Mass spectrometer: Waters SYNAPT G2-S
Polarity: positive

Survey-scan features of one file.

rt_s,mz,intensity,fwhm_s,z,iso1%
362,235.130,6.8e3,21,-,-
367,310.200,2.8e6,24,1,17
367,251.126,7.8e4,24,-,-
367,402.282,3.6e4,24,-,-
367,247.093,1.7e4,17,-,-
367,149.096,1.1e4,29,-,-
367,131.085,8.6e3,43,-,-
367,273.108,7.8e3,21,-,-
367,189.090,6.5e3,24,-,-
367,430.328,6.1e3,17,-,-
367,207.101,5.9e3,17,-,-
370,331.225,4.0e4,17,-,-
370,449.175,1.9e4,21,-,-
370,271.204,1.3e4,29,1,23
370,276.158,1.1e4,26,-,-
370,455.185,1.1e4,42,1,25
370,349.235,1.1e4,41,1,32
370,507.256,1.1e4,17,-,-
370,219.137,7.7e3,26,-,-
370,145.064,7.0e3,17,-,-
370,439.155,6.7e3,12,-,-
370,317.146,6.3e3,17,-,-
370,543.275,5.6e3,26,-,-
375,607.304,5.1e4,17,-,-
375,566.261,4.6e4,12,-,-
375,291.118,3.2e4,16,-,-
375,396.236,1.6e4,16,-,-
375,295.204,1.5e4,16,-,-
375,409.144,1.4e4,16,-,-
375,297.166,1.0e4,21,1,17
375,437.173,9.2e3,21,1,21
375,133.101,8.7e3,62,-,-
375,229.124,7.8e3,21,-,-
375,301.180,7.5e3,16,-,-
375,109.101,7.3e3,16,-,-
375,457.201,7.1e3,29,-,-
375,246.152,6.9e3,34,-,-
375,332.183,6.7e3,17,-,-
375,151.112,6.5e3,33,-,-
375,283.204,6.4e3,26,-,-
